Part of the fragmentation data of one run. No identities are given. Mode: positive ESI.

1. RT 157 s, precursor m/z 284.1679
Mass  Abundance
81.024  100.00
95.043  43.77
84.000  35.55
130.014  30.79
148.028  25.17
123.042  19.31
119.011  18.76
102.014  13.89
79.008  13.11
123.080  12.35
107.046  10.58
119.048  10.47
124.048  8.94
145.068  8.73
91.012  8.70
109.025  8.25
82.028  8.00
151.041  7.93
135.046  7.89
143.052  7.56
161.065  7.14
105.030  7.04
152.075  6.77
139.041  6.64
69.021  6.23
109.062  5.99
159.086  5.86
173.101  5.78

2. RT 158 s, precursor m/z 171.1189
Mass  Abundance
71.997  100.00
155.031  39.23
111.004  26.93
171.119  23.19
81.023  16.50
91.012  15.64
123.042  15.17
116.948  14.64
131.050  12.37
129.033  12.22
105.003  10.50
143.050  10.12
83.041  9.65
112.014  9.65
116.012  9.50
145.071  9.26
152.027  9.11
67.005  8.80
106.022  8.56
109.063  8.48
115.015  8.17
89.026  7.47
104.008  7.32
156.060  7.32
142.040  7.01
126.026  6.85
147.061  6.38
141.035  6.15

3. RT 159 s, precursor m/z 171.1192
Mass  Abundance
71.996  100.00
83.041  21.17
171.120  19.81
89.027  15.38
155.027  12.39
128.023  9.31
141.036  8.33
111.003  6.95
91.011  5.76
109.063  4.29
79.008  4.23
115.015  4.09
129.031  3.73
73.002  3.53
105.031  3.47
143.049  3.30
104.006  3.08
116.948  2.99
107.011  2.94
105.004  2.68
124.043  2.65
130.040  2.48
107.046  2.43
97.022  2.40
125.973  2.34
125.025  2.29
145.038  2.29
95.044  2.26

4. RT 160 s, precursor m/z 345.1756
Mass  Abundance
273.149  100.00
345.176  65.58
274.152  14.10
271.132  4.28
123.043  3.30
343.160  3.18
135.045  2.69
145.067  2.57
147.047  2.38
215.101  2.32
109.024  2.25
149.063  2.25
119.048  2.17
132.008  2.15
107.044  2.12
275.154  2.11
175.082  2.00

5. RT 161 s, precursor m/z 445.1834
Mass  Abundance
167.062  100.00
109.060  44.95
135.045  42.11
123.042  39.65
107.046  35.79
151.043  34.59
121.063  32.18
139.063  31.64
123.080  31.25
145.066  31.20
119.048  30.81
122.034  30.76
159.087  30.05
157.070  28.61
209.109  27.95
137.061  26.71
445.184  26.71
105.029  26.10
102.050  25.54
187.084  24.78
161.065  24.73
153.060  24.23
223.127  24.23
109.024  24.01
97.023  23.68
247.107  22.47
121.027  22.42
149.063  21.28

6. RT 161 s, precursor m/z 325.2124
Mass  Abundance
91.011  100.00
233.143  98.83
86.052  38.70
84.036  20.63
234.145  13.24
325.214  10.61
161.065  10.49
135.045  9.65
92.015  7.85
148.079  7.03
147.047  6.70
121.027  6.45
119.047  6.26
187.084  5.96
307.173  5.83
149.063  5.72
173.066  5.36
107.046  5.17
163.081  5.11
123.043  5.10
159.087  5.08
159.050  4.79
151.042  4.50
105.029  4.46
109.025  4.38
157.070  4.11
147.083  4.10
149.026  4.10

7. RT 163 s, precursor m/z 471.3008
Mass  Abundance
102.050  100.00
471.302  40.77
123.080  28.56
128.071  8.75
103.054  6.92
184.141  6.19
424.299  5.40
84.035  4.80
81.024  4.76
123.043  4.71
121.064  4.36
107.046  4.10
145.067  3.90
215.103  3.83
371.206  3.76
109.062  3.60
125.059  3.59
95.043  3.58
278.174  3.44
202.080  3.38
159.085  3.36
324.206  3.18
171.089  3.18
105.029  3.17
302.180  3.15
165.060  3.12
119.048  3.09
149.064  3.02

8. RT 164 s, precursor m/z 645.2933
Mass  Abundance
373.129  100.00
374.132  21.91
278.172  15.56
313.103  15.15
341.100  9.24
375.137  3.29
279.174  3.21
314.105  2.65
342.104  2.14

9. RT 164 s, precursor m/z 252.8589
Mass  Abundance
252.859  100.00
171.933  66.26
173.932  64.50
250.860  32.20
144.919  12.31
225.845  11.29
146.917  10.61
93.002  5.52
172.936  4.29
223.847  3.84
227.844  3.64
133.065  3.27
174.935  2.58
170.926  2.42
107.046  2.41
135.046  2.38
105.029  2.29
147.084  2.17
131.051  1.80
175.083  1.69
121.064  1.65
149.064  1.65
153.059  1.57
137.061  1.54
119.049  1.52
109.062  1.51
95.042  1.46
94.889  1.43

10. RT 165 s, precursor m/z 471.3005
Mass  Abundance
102.050  100.00
471.301  41.70
123.080  31.13
371.208  14.71
202.082  10.50
128.071  9.59
84.035  6.82
331.174  6.52
324.200  6.32
424.300  6.02
302.182  5.65
278.172  5.61
124.082  4.66
103.052  4.59
184.142  4.48
81.024  4.24
162.045  3.52
144.014  3.47
125.059  3.31
137.062  3.19
372.212  2.95
95.042  2.88
153.060  2.78
175.083  2.78
145.018  2.77
122.033  2.71
145.067  2.63
147.047  2.59

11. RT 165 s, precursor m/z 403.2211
Mass  Abundance
331.196  100.00
403.221  64.31
332.199  15.45
119.012  2.82
329.179  2.66
333.202  2.24

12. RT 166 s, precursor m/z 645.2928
Mass  Abundance
373.129  100.00
374.133  21.42
278.173  21.41
313.104  17.50
341.100  10.20
279.176  4.75
375.135  3.57
314.107  3.26
233.110  2.41
342.104  2.11

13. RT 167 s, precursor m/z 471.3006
Mass  Abundance
102.050  100.00
471.301  36.28
123.080  28.10
128.071  9.06
184.142  6.98
103.054  5.53
81.024  4.79
84.036  4.73
424.299  4.25
302.180  3.94
124.084  3.10

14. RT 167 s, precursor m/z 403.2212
Mass  Abundance
331.196  100.00
403.222  56.84
332.200  16.33
119.012  6.93
329.179  6.27
401.208  4.13
174.987  2.34
333.199  2.08

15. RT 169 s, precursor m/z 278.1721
Mass  Abundance
191.058  100.00
117.032  76.46
233.110  73.68
105.029  71.14
218.085  68.46
91.011  57.23
205.076  49.63
204.068  38.55
155.054  37.72
278.172  37.43
203.060  31.76
129.033  31.08
192.065  29.30
178.049  28.83
144.014  27.91
179.057  26.93
193.073  19.67
115.016  16.86
219.089  15.09
81.025  14.64
234.113  13.38
141.035  12.48
217.076  11.47
206.080  10.78
119.047  10.75
95.043  9.41
131.050  8.80
216.069  8.26

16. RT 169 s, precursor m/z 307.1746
Mass  Abundance
151.042  100.00
136.990  69.78
123.042  62.60
145.067  55.62
133.066  54.25
147.047  52.93
161.065  50.63
98.942  49.29
157.069  47.34
91.011  45.95
187.084  44.34
107.046  41.53
93.027  41.33
105.031  41.26
191.079  40.01
149.063  38.79
135.046  37.67
171.089  37.35
131.050  36.30
109.026  36.25
205.100  36.25
147.082  35.86
137.061  35.47
189.064  33.30
159.048  32.71
159.085  32.67
207.114  31.88
185.105  31.69

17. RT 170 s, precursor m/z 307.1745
Mass  Abundance
151.043  100.00
123.043  65.09
145.068  43.33
119.048  41.67
133.065  37.89
107.046  37.16
159.049  36.77
109.061  35.69
137.061  35.60
173.066  34.72
189.100  34.62
109.026  31.49
161.065  29.64
131.049  29.49
159.085  28.32
147.084  28.03
177.063  27.49
149.063  27.34
121.064  26.37
171.086  25.34
203.114  25.05
207.114  25.05
165.060  24.52
135.045  24.38
173.104  23.60
191.080  23.21
143.051  22.86
91.011  22.77

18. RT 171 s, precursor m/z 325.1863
Mass  Abundance
151.043  100.00
123.043  90.38
129.055  62.26
135.045  60.45
147.047  59.47
121.064  57.08
198.086  53.76
109.062  51.56
233.133  51.37
133.065  49.02
145.069  47.75
109.026  44.95
159.085  44.95
105.029  43.41
149.062  42.80
205.073  42.55
161.065  41.26
163.081  40.75
119.048  39.94
165.059  38.33
93.027  37.99
95.043  37.40
323.168  37.40
107.045  37.18
189.100  37.18
191.079  36.72
151.078  35.38
131.050  34.52

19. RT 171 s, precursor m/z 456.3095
Mass  Abundance
131.035  100.00
103.034  23.71
123.043  11.49
144.014  10.84
389.238  9.87
135.044  9.82
109.062  8.64
107.045  8.49
133.064  8.30
147.084  7.73
387.227  7.72
151.041  7.51
157.068  7.51
159.085  7.20
105.030  6.96
125.059  6.73
81.025  6.65
123.079  6.60
132.038  6.24
173.103  6.18
173.068  6.12
189.086  6.10
135.082  6.01
117.054  5.91
121.064  5.73
95.042  5.60
175.085  5.47
149.061  5.32

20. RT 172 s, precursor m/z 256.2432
Mass  Abundance
256.244  100.00
111.040  30.22
139.041  27.93
137.062  23.57
123.043  19.45
95.043  19.34
164.040  18.51
133.067  17.10
135.046  15.97
129.033  15.81
131.050  14.75
149.099  14.36
117.032  13.81
107.043  13.77
119.046  12.83
254.158  12.43
91.011  12.35
195.114  11.92
229.111  11.92
200.071  11.77
144.047  11.57
228.065  11.22
242.082  11.22
145.033  10.94
105.030  10.86
213.074  10.82
93.027  10.74
134.026  10.27

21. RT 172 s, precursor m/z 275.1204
Mass  Abundance
144.014  100.00
126.000  15.53
112.990  15.20
229.111  14.36
138.057  10.67
258.093  9.03
273.165  7.35
227.121  7.06
164.040  6.74
230.095  6.12
214.086  4.66
186.089  4.19
138.021  3.94
201.113  3.92
202.094  3.74
140.037  3.69
187.080  3.59
200.070  3.19
239.068  3.14
212.083  3.13
131.050  3.05
191.058  2.92
136.041  2.90
202.062  2.85
105.029  2.80
188.079  2.76
119.048  2.68
145.066  2.56

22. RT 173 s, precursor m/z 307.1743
Mass  Abundance
161.066  100.00
151.043  67.97
189.063  59.57
187.084  54.93
227.121  38.79
189.099  37.16
135.046  36.11
212.094  33.89
201.102  31.40
159.086  31.30
123.043  29.83
133.030  24.13
159.050  23.83
209.106  23.71
186.076  23.49
133.066  22.60
245.133  22.33
175.082  22.28
163.045  22.19
147.047  21.88
131.049  21.81
185.068  21.50
105.029  21.45
143.051  20.85
107.045  20.70
171.086  20.13
91.011  19.73
263.145  18.35

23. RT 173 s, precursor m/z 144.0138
Mass  Abundance
112.990  100.00
111.982  32.98
144.014  30.74
126.001  21.96
113.993  5.40
70.947  4.73
98.984  3.96
128.025  2.97
114.986  2.90
85.974  2.03
84.966  2.01

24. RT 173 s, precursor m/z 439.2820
Mass  Abundance
131.035  100.00
119.010  45.73
103.034  34.64
135.045  33.74
437.236  31.45
109.062  28.34
109.025  26.42
144.014  25.88
159.085  24.74
137.059  21.04
171.089  20.72
145.068  20.21
149.064  18.95
123.043  17.98
107.045  17.40
119.048  16.88
173.065  16.85
133.064  16.43
161.102  15.98
187.083  15.80
169.058  15.52
177.097  14.75
125.059  14.65
157.072  14.56
177.063  14.47
263.109  14.38
195.076  14.33
133.030  13.78

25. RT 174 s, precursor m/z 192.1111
Mass  Abundance
119.012  100.00
91.011  47.49
109.025  15.87
192.112  11.34
120.016  7.64
118.027  3.56
92.014  3.26

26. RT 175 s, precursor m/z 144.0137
Mass  Abundance
112.990  100.00
111.982  33.62
144.014  29.39
126.000  24.27
113.995  8.03
128.026  5.11
114.987  4.79
97.964  2.97
127.003  2.80
98.984  2.73
71.955  2.16
80.004  2.08

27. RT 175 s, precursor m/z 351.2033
Mass  Abundance
161.065  100.00
227.120  65.23
233.130  60.21
187.085  58.84
192.111  54.49
189.063  51.71
159.084  49.22
135.045  47.29
107.046  46.92
245.134  46.73
145.067  43.16
349.186  41.48
105.030  39.40
133.067  37.82
137.061  37.77
203.083  37.43
123.043  37.01
201.102  36.16
131.049  34.11
119.048  33.91
157.068  31.27
173.067  31.01
212.096  31.01
179.079  30.71
147.046  29.59
171.086  28.27
121.063  27.95
175.081  27.56

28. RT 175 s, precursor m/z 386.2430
Mass  Abundance
192.111  100.00
193.115  48.44
143.073  45.58
161.066  45.09
245.133  39.36
227.120  39.16
119.011  37.74
351.204  31.15
189.064  27.44
187.084  22.58
289.164  21.67
307.175  15.30
121.027  14.50
263.145  13.22
97.059  12.52
212.095  12.29
271.150  11.05
135.045  10.29
120.014  9.00
185.068  8.59
201.102  8.41
333.193  7.97
105.030  7.71
267.139  7.71
147.048  7.09
125.060  6.73
162.068  6.67
223.113  6.64

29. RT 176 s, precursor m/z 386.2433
Mass  Abundance
192.112  100.00
193.115  52.64
119.011  40.72
143.072  24.13
161.065  23.22
105.029  18.71
227.120  16.14
289.164  14.77
245.134  14.76
123.043  14.34
187.085  13.12
121.027  13.00
120.015  10.46
121.063  10.40
189.062  9.83
351.205  9.22
135.045  7.86
109.025  7.78
133.063  7.17
147.046  7.05
159.084  7.03
165.061  6.83
179.078  6.65
191.079  6.55
185.069  6.48
307.172  6.33
147.086  6.28
267.140  6.27

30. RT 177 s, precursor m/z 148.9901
Mass  Abundance
148.990  100.00
121.000  88.04
64.988  31.05
111.005  29.93
92.991  12.90
119.048  7.74
105.029  7.59
117.021  6.28
107.010  5.94
91.012  5.60
109.022  4.77
79.008  4.24
95.042  3.94

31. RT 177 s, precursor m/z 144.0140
Mass  Abundance
112.990  100.00
111.983  36.04
144.014  25.66
126.000  21.09
113.994  5.81
128.025  4.13
85.974  2.48
80.004  2.42
98.983  2.40
114.989  2.20
91.010  2.09

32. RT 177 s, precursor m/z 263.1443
Mass  Abundance
165.024  100.00
107.009  42.70
161.065  39.84
207.077  34.40
159.060  16.09
179.043  10.93
91.010  9.42
133.066  8.80
133.029  8.39
105.029  7.40
166.028  6.77
131.050  6.52
149.063  6.40
119.011  6.12
215.128  4.88
162.068  4.40
208.081  4.37
147.047  4.05
146.040  3.98
121.027  3.89
145.068  3.60
119.048  3.50
129.034  3.29
108.012  3.25
116.024  2.99
143.051  2.93
159.086  2.47
135.045  2.42

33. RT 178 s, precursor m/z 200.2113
Mass  Abundance
200.211  100.00
198.158  13.40
105.028  7.83
145.064  7.60
139.037  7.21
128.026  7.01
83.039  6.74
139.005  6.47
95.042  5.69
123.041  5.61
111.041  5.53
159.086  4.91
129.038  4.87
115.017  4.79
142.045  4.52
117.032  4.44
123.080  3.94
81.024  3.74
181.092  3.70
119.045  3.66
71.038  3.59
143.052  3.55
105.008  3.43
79.006  3.39
85.021  3.16
102.049  3.16
155.051  3.12
131.015  3.00

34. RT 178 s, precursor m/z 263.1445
Mass  Abundance
165.024  100.00
161.065  58.79
107.009  55.91
207.076  48.12
133.066  21.12
91.010  20.70
159.059  19.07
179.041  18.35
105.029  18.04
119.048  12.01
119.012  10.68
121.028  10.30
133.030  9.80
147.048  8.43
166.026  8.09
149.064  7.98
131.048  7.90
193.059  7.26
263.146  7.19
129.034  6.92
145.067  6.92
162.070  6.64
215.129  6.61
143.053  6.56
116.024  6.36
135.044  6.26
203.118  6.21
189.066  6.10

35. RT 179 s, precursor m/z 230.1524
Mass  Abundance
130.087  100.00
95.043  18.37
112.073  15.73
128.034  11.04
212.040  8.28
84.036  5.92
156.068  4.78
109.061  4.73
113.057  4.47
131.091  4.04
211.033  3.34
93.026  3.17
197.017  2.98
67.005  2.57
117.032  2.18

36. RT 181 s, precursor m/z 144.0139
Mass  Abundance
112.990  100.00
111.982  35.72
144.014  34.96
126.001  26.39
113.994  6.56
114.986  3.00
84.966  3.00
98.985  2.81
115.015  2.39
81.009  2.17
97.964  2.06

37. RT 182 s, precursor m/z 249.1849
Mass  Abundance
107.009  100.00
133.029  71.00
121.027  54.30
105.029  51.90
135.046  50.73
149.064  42.92
229.076  38.40
161.064  37.82
147.084  37.62
123.043  36.79
119.048  32.76
117.031  32.71
131.050  32.13
133.065  30.52
95.005  29.27
91.010  24.05
129.034  23.40
145.066  21.79
143.053  20.95
121.063  20.56
157.069  20.50
230.084  20.17
119.012  19.71
147.049  19.07
175.083  18.42
115.016  18.36
120.990  17.97
126.000  17.91

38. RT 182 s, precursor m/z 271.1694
Mass  Abundance
271.170  100.00
195.112  57.81
151.116  19.67
109.061  19.41
149.100  19.10
139.041  16.27
167.113  15.77
137.061  14.05
135.045  10.58
107.046  9.16
111.041  8.44
153.058  7.13
123.079  6.60
185.015  6.57
125.059  6.49
123.043  6.38
95.044  5.57
196.115  5.16
191.115  5.05
133.066  4.79
121.064  4.77
135.081  4.57
119.048  3.73
175.120  3.69
193.132  3.51
93.027  3.44
213.011  3.39
105.029  3.38

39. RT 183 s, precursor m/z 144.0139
Mass  Abundance
112.990  100.00
111.983  41.60
144.014  27.81
126.001  27.37
113.994  7.87
98.984  5.36
128.026  4.55
114.986  4.00
70.946  3.42
127.004  2.79
115.016  2.43
129.034  2.12

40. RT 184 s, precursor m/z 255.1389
Mass  Abundance
109.062  100.00
121.064  79.20
137.062  68.55
107.046  60.01
149.099  58.89
105.029  51.07
133.066  50.68
123.044  46.04
135.082  41.04
104.993  39.89
119.047  39.43
95.043  37.45
135.045  35.33
81.025  35.18
177.099  33.81
111.040  29.86
153.060  29.10
145.067  28.49
93.026  28.27
123.079  26.83
159.084  25.22
139.042  24.55
195.110  24.24
161.100  23.78
91.009  20.67
147.083  20.45
124.984  19.75
181.058  19.23

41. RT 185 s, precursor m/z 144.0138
Mass  Abundance
112.990  100.00
111.982  38.21
144.014  31.35
126.001  24.05
113.995  4.48
128.026  3.37
80.002  3.35
98.984  2.60
114.987  2.30
127.003  2.21
84.967  2.18
70.948  2.13

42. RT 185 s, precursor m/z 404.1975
Mass  Abundance
105.029  100.00
121.027  78.12
119.011  53.71
93.027  24.79
111.005  10.57
106.033  9.71
129.019  8.48
147.033  7.29
121.064  7.10
122.030  6.92
91.011  5.40
401.277  5.12
83.004  4.87
123.043  4.75
109.062  4.74
149.063  4.24
109.024  4.07
84.982  3.98
107.045  3.97
267.105  3.96
120.015  3.91
111.041  3.75
95.043  3.69
68.986  3.56
113.021  3.37
95.007  3.29
163.080  3.27
131.048  3.26

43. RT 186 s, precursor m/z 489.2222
Mass  Abundance
105.029  100.00
487.282  67.02
119.011  59.31
487.318  50.47
121.064  37.99
393.076  37.12
107.046  33.32
123.081  30.24
123.042  29.08
161.067  28.57
147.082  28.09
144.013  27.73
145.068  25.75
126.001  25.56
487.226  24.83
199.124  23.06
111.040  22.37
137.061  21.39
151.042  21.39
192.111  21.08
175.084  20.83
121.027  19.86
93.028  18.43
95.042  18.39
149.063  18.20
131.051  17.63
135.045  17.46
447.223  17.27

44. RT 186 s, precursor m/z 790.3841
Mass  Abundance
105.029  100.00
387.169  90.38
409.154  53.37
267.103  40.87
121.027  40.58
388.176  34.08
155.039  26.32
407.237  15.32
405.215  13.96
787.432  13.56
449.138  12.30
129.019  11.34
127.039  10.63
147.034  10.58
389.127  10.53
327.195  10.08
353.199  9.88
788.409  9.42
463.255  9.27
425.150  9.22
155.072  8.87
181.095  8.77
361.187  8.77
133.053  8.57
447.268  8.32
125.026  8.12
157.070  8.06
268.109  7.71

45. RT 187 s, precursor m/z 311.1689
Mass  Abundance
209.092  100.00
153.022  21.78
237.091  15.49
191.080  14.33
210.095  10.28
111.005  9.65
123.043  7.12
181.094  6.83
163.081  5.15
263.144  5.12
135.045  4.62
125.023  4.59
121.064  4.32
137.061  4.29
119.048  4.07
109.062  4.01
149.063  3.92
291.144  3.84
181.021  3.74
145.067  3.63
107.045  3.49
105.029  3.21
133.066  3.03
148.990  2.94
173.067  2.87
95.043  2.81
159.085  2.70
207.077  2.39

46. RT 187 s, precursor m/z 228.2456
Mass  Abundance
228.246  100.00
130.087  16.99
91.011  14.94
109.062  11.73
95.044  10.58
117.031  6.31
145.066  6.16
143.051  5.57
107.046  5.37
128.033  4.65
156.063  4.40
179.051  4.25
112.073  4.07
81.023  3.60
181.073  3.16
85.055  3.13
131.012  3.06
141.034  3.06
153.037  3.03
130.025  2.78
93.026  2.76
135.082  2.71
109.022  2.66
171.085  2.56
173.070  2.49
71.038  2.46
123.076  2.46
188.049  2.41

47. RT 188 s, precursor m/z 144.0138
Mass  Abundance
112.990  100.00
111.982  34.52
144.014  23.94
126.000  20.36
113.994  4.91
114.986  3.92
98.986  2.26
115.015  2.07

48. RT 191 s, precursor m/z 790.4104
Mass  Abundance
387.183  100.00
331.117  45.56
388.187  22.11
409.167  10.91
332.120  7.09
389.189  2.98

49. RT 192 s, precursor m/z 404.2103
Mass  Abundance
331.117  100.00
174.986  69.04
275.050  19.67
332.120  15.76
387.184  14.55
231.056  13.49
227.024  6.43
192.999  6.29
83.004  5.33
175.989  5.31
101.019  2.73
276.053  2.42
333.123  2.19

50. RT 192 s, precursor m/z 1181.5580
Mass  Abundance
409.166  100.00
155.038  28.86
410.168  18.59
387.184  7.23
205.085  4.66
795.366  4.44
450.194  3.49
159.034  3.34
141.021  3.19
191.062  3.06
213.086  2.77
411.176  2.50
173.048  2.40
125.026  2.27
99.002  2.24
331.121  2.17

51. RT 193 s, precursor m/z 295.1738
Mass  Abundance
133.066  100.00
221.094  86.47
175.082  85.74
193.096  81.01
137.025  72.41
165.024  64.31
100.982  48.51
147.083  47.73
119.048  38.21
179.079  37.62
139.078  34.30
151.080  33.33
161.065  33.15
123.007  31.86
105.029  26.05
121.064  24.74
123.043  23.60
137.062  22.50
165.097  17.33
153.022  16.97
157.069  16.13
131.050  15.17
109.025  15.05
95.043  14.09
222.097  13.70
160.057  13.22
135.045  13.11
84.984  13.02

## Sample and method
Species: Pseudo-nitzschia multistriata
Instrument: impact HD
This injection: material: culture supernatant (exometabolome); extract: methanol; C18 solid phase extraction
Data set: Pseudo-nitzschia multistriata
Accession: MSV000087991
